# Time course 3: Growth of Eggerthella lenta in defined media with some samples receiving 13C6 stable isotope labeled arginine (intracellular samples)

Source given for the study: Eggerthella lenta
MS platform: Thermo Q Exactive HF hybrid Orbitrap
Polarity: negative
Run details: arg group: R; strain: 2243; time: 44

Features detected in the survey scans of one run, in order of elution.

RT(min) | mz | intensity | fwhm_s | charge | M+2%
9.74 | 350.8389 | 1.2e4 | 14 | - | -
9.76 | 678.0966 | 2.9e4 | 3 | - | -
9.76 | 134.8651 | 2.4e4 | 18 | - | -
9.77 | 61.9874 | 2.6e4 | 6 | - | -
9.77 | 96.9734 | 1.9e4 | 20 | - | -
9.80 | 117.9287 | 1.3e5 | 10 | - | -
9.80 | 316.8536 | 4.1e4 | 17 | - | -
9.80 | 136.8629 | 1.3e4 | 20 | - | -
9.80 | 436.8128 | 1.2e4 | 13 | - | -
9.81 | 112.9373 | 4.7e4 | 5 | - | -
9.81 | 129.9758 | 1.3e4 | 8 | - | -
9.82 | 132.8679 | 3.7e4 | 18 | - | -
9.83 | 301.9063 | 1.4e4 | 9 | - | -
9.85 | 146.9660 | 1.3e5 | 12 | - | -
9.85 | 232.9444 | 2.9e4 | 20 | - | -
9.85 | 466.8021 | 1.9e4 | 22 | - | -
9.85 | 456.8469 | 1.7e4 | 12 | - | -
9.86 | 181.9472 | 5.5e4 | 17 | - | -
9.86 | 153.8686 | 2.8e4 | 9 | - | -
9.86 | 264.8821 | 2.4e4 | 17 | - | -
9.86 | 414.8309 | 2.1e4 | 17 | - | -
9.86 | 368.8249 | 1.5e4 | 19 | - | -
9.86 | 554.8232 | 1.5e4 | 6 | - | -
9.86 | 352.9037 | 1.4e4 | 4 | - | -
9.86 | 154.9283 | 1.4e4 | 13 | - | -
9.86 | 98.9559 | 1.3e4 | 6 | - | -
9.87 | 248.9219 | 1.1e5 | 17 | 1 | -
9.87 | 115.8985 | 2.1e4 | 14 | - | -
9.88 | 606.0753 | 1.7e5 | 4 | 1 | -
9.88 | 130.0509 | 1.5e5 | 9 | - | -
9.88 | 118.0510 | 1.5e5 | 31 | - | -
9.88 | 111.0200 | 1.4e5 | 38 | - | -
9.88 | 145.9236 | 8.5e4 | 52 | 1 | -
9.88 | 121.0295 | 3.9e4 | 74 | - | -
9.88 | 249.9423 | 1.4e4 | 17 | - | -
9.90 | 358.9760 | 1.0e5 | 4 | - | -
9.90 | 260.9985 | 9.7e4 | 4 | - | -
9.90 | 120.0124 | 9.1e4 | 4 | - | -
9.90 | 338.9418 | 8.9e4 | 4 | - | -
9.90 | 456.9534 | 5.8e4 | 3 | - | -
9.90 | 434.9707 | 4.2e4 | 3 | - | -
9.90 | 328.9861 | 2.3e4 | 2 | - | -
9.90 | 390.9134 | 2.2e4 | 3 | - | -
9.90 | 380.9576 | 2.1e4 | 3 | - | -
9.90 | 392.9131 | 2.0e4 | 3 | - | -
9.90 | 732.1180 | 1.8e4 | 3 | - | -
9.90 | 117.0424 | 1.6e4 | 21 | - | -
9.90 | 191.0197 | 1.6e4 | 10 | - | -
9.90 | 74.0248 | 1.4e4 | 10 | - | -
9.90 | 100.9520 | 1.3e4 | 11 | - | -
9.91 | 589.0961 | 6.5e4 | 3 | - | -
9.91 | 151.9845 | 2.3e4 | 4 | - | -
9.92 | 233.9301 | 7.7e4 | 28 | - | -
9.92 | 595.0358 | 4.5e4 | 4 | - | -
9.92 | 142.9289 | 3.8e4 | 34 | - | -
9.92 | 98.9391 | 3.6e4 | 8 | - | -
9.92 | 358.9652 | 3.0e4 | 4 | - | -
9.92 | 185.9474 | 2.9e4 | 27 | - | -
9.92 | 171.9106 | 2.7e4 | 36 | - | -
9.92 | 231.9182 | 2.3e4 | 13 | - | -
9.93 | 97.9595 | 9.3e4 | 4 | - | -
9.93 | 218.9052 | 4.1e4 | 4 | - | -
9.93 | 79.9573 | 3.5e4 | 7 | - | -
9.93 | 164.9476 | 3.0e4 | 6 | - | -
9.93 | 231.9452 | 2.2e4 | 21 | - | -
9.93 | 102.9320 | 1.8e4 | 35 | - | -
9.93 | 238.8885 | 1.8e4 | 4 | - | -
9.93 | 346.8239 | 1.6e4 | 5 | - | -
9.93 | 232.8833 | 1.4e4 | 4 | - | -
9.93 | 239.8849 | 1.3e4 | 4 | - | -
9.95 | 179.8826 | 1.6e5 | 4 | - | -
9.95 | 260.8395 | 1.6e5 | 4 | 1 | -
9.95 | 261.8356 | 1.4e5 | 3 | - | -
9.95 | 195.9270 | 1.2e5 | 4 | - | -
9.95 | 176.9169 | 8.0e4 | 4 | - | -
9.95 | 197.8855 | 7.2e4 | 4 | - | -
9.95 | 314.8769 | 7.0e4 | 3 | - | -
9.95 | 257.8452 | 6.7e4 | 3 | - | -
9.95 | 251.9039 | 4.6e4 | 4 | - | -
9.95 | 336.8588 | 4.2e4 | 4 | - | -
9.95 | 251.8676 | 2.4e4 | 4 | - | -
9.95 | 180.8827 | 1.9e4 | 6 | - | -
9.95 | 135.8948 | 1.4e4 | 24 | - | -
9.96 | 237.8882 | 1.8e5 | 5 | - | -
9.96 | 314.8865 | 3.7e4 | 4 | - | -
9.96 | 231.8688 | 3.0e4 | 12 | - | -
9.96 | 174.9374 | 2.3e4 | 4 | - | -
9.96 | 91.0003 | 2.2e4 | 10 | - | -
9.97 | 161.9136 | 1.5e5 | 17 | - | -
9.97 | 134.8947 | 1.3e5 | 23 | - | -
9.97 | 216.8538 | 1.3e5 | 10 | - | -
9.97 | 216.9188 | 1.2e5 | 8 | - | -
9.97 | 294.8623 | 8.3e4 | 6 | - | -
9.97 | 101.9338 | 7.7e4 | 27 | - | -
9.97 | 296.8202 | 5.5e4 | 6 | 1 | -
9.97 | 98.9392 | 4.9e4 | 14 | - | -
9.97 | 136.8916 | 4.5e4 | 23 | - | -
9.97 | 153.8686 | 4.4e4 | 14 | - | -
9.97 | 217.8540 | 3.3e4 | 10 | - | -
9.97 | 155.8656 | 3.2e4 | 11 | - | -
9.97 | 276.8516 | 2.5e4 | 4 | - | -
9.97 | 198.8810 | 1.8e4 | 4 | - | -
9.97 | 91.0078 | 1.7e4 | 7 | - | -
9.97 | 189.9403 | 1.5e4 | 12 | - | -
9.97 | 162.9138 | 1.5e4 | 23 | - | -
9.97 | 214.8595 | 1.5e4 | 14 | - | -
9.97 | 199.8511 | 1.4e4 | 54 | - | -
9.97 | 238.9011 | 1.3e4 | 7 | - | -
9.97 | 212.1341 | 1.3e4 | 15 | - | -
9.97 | 189.9458 | 1.2e4 | 13 | - | -
9.98 | 117.9287 | 1.3e5 | 6 | - | -
9.98 | 314.8960 | 8.7e4 | 10 | - | -
9.98 | 215.8688 | 4.1e4 | 8 | - | -
9.98 | 231.9966 | 3.3e4 | 26 | - | -
9.98 | 336.8686 | 2.9e4 | 5 | - | -
9.98 | 316.8442 | 2.7e4 | 6 | - | -
9.98 | 336.8780 | 2.6e4 | 8 | - | -
9.98 | 412.8720 | 1.7e4 | 7 | - | -
9.98 | 292.9143 | 1.5e4 | 9 | - | -
9.98 | 143.9520 | 1.4e4 | 13 | - | -
9.98 | 186.9295 | 1.3e4 | 5 | - | -
9.98 | 346.8334 | 1.2e4 | 4 | - | -
9.99 | 96.9532 | 2.4e4 | 7 | - | -
10.02 | 248.9220 | 7.7e4 | 19 | - | -
10.02 | 181.9378 | 6.3e4 | 13 | - | -
10.02 | 213.8799 | 5.5e4 | 26 | - | -
10.02 | 565.0484 | 4.9e4 | 4 | - | -
10.02 | 145.9417 | 1.5e4 | 20 | - | -
10.03 | 194.9058 | 1.1e5 | 25 | - | -
10.03 | 176.9360 | 7.5e4 | 23 | - | -
10.03 | 292.9236 | 4.6e4 | 16 | - | -
10.03 | 116.9061 | 1.9e4 | 21 | - | -
10.03 | 346.8433 | 1.5e4 | 23 | - | -
10.03 | 132.9463 | 1.2e4 | 16 | - | -
10.05 | 118.9327 | 1.4e4 | 22 | - | -
10.08 | 336.8878 | 3.2e4 | 21 | - | -
10.08 | 412.8841 | 2.7e4 | 15 | - | -
10.08 | 160.9761 | 2.3e4 | 31 | - | -
10.10 | 116.9209 | 1.4e5 | 59 | 1 | 14
10.10 | 117.9287 | 1.3e5 | 32 | - | -
10.10 | 216.9285 | 1.2e5 | 25 | - | -
10.10 | 311.0015 | 9.3e4 | 9 | 1 | 10
10.10 | 314.9057 | 6.7e4 | 20 | - | -
10.10 | 117.9191 | 3.5e4 | 58 | - | -
10.10 | 189.9317 | 2.3e4 | 29 | - | -
10.10 | 414.8313 | 1.2e4 | 12 | - | -
10.11 | 113.9262 | 7.6e4 | 55 | - | -
10.11 | 284.9160 | 3.4e4 | 25 | - | -
10.11 | 262.9216 | 1.4e4 | 21 | - | -
10.12 | 294.8714 | 2.8e4 | 26 | - | -
10.14 | 130.9836 | 1.3e4 | 21 | - | -
10.14 | 368.8253 | 1.2e4 | 19 | - | -
10.16 | 78.9591 | 1.6e5 | 2 | - | -
10.16 | 115.8975 | 2.1e4 | 12 | - | -
10.16 | 434.8658 | 1.6e4 | 19 | - | -
10.16 | 266.8824 | 1.3e4 | 28 | - | -
10.17 | 158.9786 | 1.6e5 | 36 | - | -
10.17 | 215.8767 | 2.4e4 | 22 | - | -
10.17 | 195.9058 | 1.9e4 | 23 | - | -
10.17 | 210.9500 | 1.9e4 | 22 | - | -
10.17 | 177.9031 | 1.8e4 | 62 | - | -
10.19 | 595.6644 | 9.9e4 | 3 | 2 | -
10.19 | 98.9739 | 1.5e4 | 13 | - | -
10.23 | 78.9591 | 1.6e5 | 9 | - | -
10.23 | 99.9258 | 9.7e4 | 65 | - | -
10.23 | 129.0558 | 8.9e4 | 10 | - | -
10.23 | 181.9472 | 5.9e4 | 26 | - | -
10.23 | 160.9355 | 4.4e4 | 46 | - | -
10.23 | 142.9290 | 3.2e4 | 21 | - | -
10.23 | 115.9433 | 2.3e4 | 42 | - | -
10.23 | 159.9792 | 2.1e4 | 34 | - | -
10.23 | 154.9283 | 1.5e4 | 19 | - | -
10.23 | 301.9063 | 1.2e4 | 23 | - | -
10.24 | 316.8537 | 3.7e4 | 26 | - | -
10.24 | 226.9661 | 1.2e4 | 24 | - | -
10.28 | 61.9792 | 2.9e4 | 16 | - | -
10.29 | 96.9602 | 1.6e5 | 10 | - | -
10.29 | 201.9061 | 2.1e4 | 23 | - | -
10.29 | 116.9529 | 1.2e4 | 17 | - | -
10.31 | 130.0510 | 1.4e5 | 5 | - | -
10.32 | 236.8876 | 1.3e4 | 27 | - | -
10.32 | 96.9660 | 1.2e4 | 9 | - | -
10.34 | 243.8995 | 2.0e4 | 19 | - | -
10.38 | 91.0200 | 4.8e4 | 14 | - | -
10.38 | 116.9307 | 1.4e4 | 21 | - | -
10.42 | 130.0510 | 1.5e5 | 26 | - | -
10.42 | 118.0510 | 1.3e5 | 16 | - | -
10.42 | 111.0200 | 1.2e5 | 11 | - | -
10.42 | 129.0558 | 8.8e4 | 13 | - | -
10.42 | 330.8708 | 1.3e4 | 23 | - | -
10.44 | 129.9758 | 4.9e4 | 20 | - | -
10.44 | 117.0430 | 1.5e4 | 13 | - | -
10.49 | 96.9602 | 7.9e4 | 3 | - | -
10.49 | 300.8811 | 1.2e4 | 31 | - | -
10.50 | 208.9170 | 2.7e4 | 31 | - | -
10.52 | 102.0197 | 1.1e5 | 24 | - | -
10.52 | 226.9277 | 7.6e4 | 35 | - | -
10.52 | 278.8990 | 2.8e4 | 30 | - | -
10.52 | 174.9977 | 2.0e4 | 34 | - | -
10.53 | 129.0558 | 8.4e4 | 6 | - | -
